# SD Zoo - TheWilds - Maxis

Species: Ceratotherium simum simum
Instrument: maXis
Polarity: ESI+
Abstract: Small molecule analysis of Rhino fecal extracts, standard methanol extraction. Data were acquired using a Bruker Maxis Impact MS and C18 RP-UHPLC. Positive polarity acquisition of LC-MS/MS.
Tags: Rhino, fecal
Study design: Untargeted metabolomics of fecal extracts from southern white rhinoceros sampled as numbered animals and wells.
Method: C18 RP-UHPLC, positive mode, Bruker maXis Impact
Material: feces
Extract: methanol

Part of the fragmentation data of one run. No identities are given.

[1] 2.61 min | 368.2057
                M/Z  relative abundance
            102.062                   5
            123.071                   5
            140.072                   6
            182.078                   5
            208.046                   5
            223.117                   9
            250.141                  11
            268.153                  31
            278.175                   5
            306.168                   7
            337.183                   7
            350.133                   5
            368.206                 100

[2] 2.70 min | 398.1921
                M/Z  relative abundance
            110.072                  12
            111.078                   6
            120.045                   6
            164.103                   6
            307.169                  10
            316.164                  16
            317.149                  10
            334.178                  25
            335.175                   6
            336.185                   6
            352.189                 100
            353.194                  19
            398.192                  41

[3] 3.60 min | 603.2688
                M/Z  relative abundance
            227.059                  18
            245.070                  36
            246.073                   3
            263.081                  58
            264.084                   7
            281.087                   4
            415.164                 100
            416.168                  22
            417.170                   3
            433.175                   6

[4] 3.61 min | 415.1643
                M/Z  relative abundance
            153.021                   3
            171.033                   3
            181.081                   2
            189.043                   5
            191.035                   3
            209.050                  15
            223.005                   2
            227.059                  56
            228.062                   4
            245.069                 100
            246.073                  11
            247.068                   3
            263.079                  73
            264.083                   5
            281.091                   5
            413.213                   2
            413.256                   2

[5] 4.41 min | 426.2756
                M/Z  relative abundance
             83.086                   4
             93.071                   2
            107.083                   2
            118.087                   4
            122.099                   8
            123.041                   4
            123.080                   3
            126.092                   4
            139.073                   2
            143.086                   3
            152.072                   3
            157.061                   2
            158.076                   2
            163.073                   3
            179.070                   5
            180.104                   2
            181.087                   5
            195.101                   3
            209.081                   3
            223.094                   3
            237.104                   4
            241.072                   2
            241.168                   4
            267.120                   2
            272.155                   8
            285.161                   4
            291.107                   3
            300.181                  11
            301.190                 100
            302.196                  20
            303.180                   4
            312.217                   3
            367.208                   2
            373.063                   3
            401.186                   3
            426.275                  43

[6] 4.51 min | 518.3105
                M/Z  relative abundance
            101.057                   5
            123.039                   9
            123.081                   5
            135.080                   6
            147.116                  11
            181.083                   5
            184.086                   5
            209.117                   7
            215.106                   6
            311.137                   5
            346.187                   5
            356.144                   5
            382.239                   7
            400.250                   7
            411.219                   5
            418.253                   7
            483.317                   6
            502.311                   6
            515.252                   5
            516.304                  14
            516.375                   6
            518.311                 100

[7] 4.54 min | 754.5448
                M/Z  relative abundance
             86.097                  22
            123.046                   2
            129.101                   5
            147.113                  10
            170.118                   4
            185.165                   2
            199.180                   5
            213.162                   3
            227.176                   9
            228.172                   4
            246.183                  16
            247.187                   2
            255.212                   3
            283.202                  87
            284.205                  13
            340.256                   4
            359.264                  11
            360.263                   3
            368.291                   8
            396.286                  76
            397.289                  16
            472.351                   9
            473.356                   2
            509.369                  22
            510.373                  10
            585.439                   3
            608.435                   3
            754.544                 100

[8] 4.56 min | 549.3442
                M/Z  relative abundance
            137.058                   3
            141.094                   2
            181.084                   2
            201.055                   2
            299.175                  46
            300.182                 100
            301.186                  21
            302.190                   2
            424.257                  14
            425.265                  24
            426.272                   4
            547.334                   4
            549.344                  35

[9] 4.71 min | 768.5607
                M/Z  relative abundance
             86.095                  18
            137.058                   3
            147.112                   9
            170.115                   3
            179.068                   3
            181.081                   3
            199.183                   3
            227.172                  15
            260.199                  11
            283.202                  78
            284.206                  12
            285.210                   3
            340.256                   3
            368.290                  14
            373.284                  14
            396.287                  68
            397.293                  17
            398.292                   4
            486.363                   6
            509.371                  30
            510.370                  10
            599.449                   3
            748.403                   3
            768.560                 100

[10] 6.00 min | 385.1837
                M/Z  relative abundance
             99.049                   6
            107.087                   7
            121.062                  13
            123.045                  11
            137.057                   6
            154.935                   6
            157.101                   8
            241.105                   6
            255.125                   9
            383.185                 100
            383.332                   5
            385.183                   7

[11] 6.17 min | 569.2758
                M/Z  relative abundance
            123.041                   6
            133.104                   5
            137.058                   4
            157.022                   4
            181.080                   8
            237.113                   5
            251.128                   5
            271.118                   6
            306.148                   5
            363.995                   4
            367.173                   4
            390.147                   6
            497.295                   7
            523.228                   5
            541.282                   9
            567.262                  12
            567.330                   6
            569.275                 100

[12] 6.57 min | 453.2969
                M/Z  relative abundance
            121.059                   5
            121.100                   6
            123.042                   8
            149.096                   6
            153.024                   4
            155.011                  12
            156.014                   5
            163.074                   5
            164.079                   6
            181.084                   4
            191.067                   5
            195.100                   6
            209.074                   8
            221.042                   6
            237.110                   7
            250.117                   4
            267.120                   6
            293.139                   4
            295.152                   7
            437.309                   7
            450.296                   9
            451.280                   5
            453.297                 100
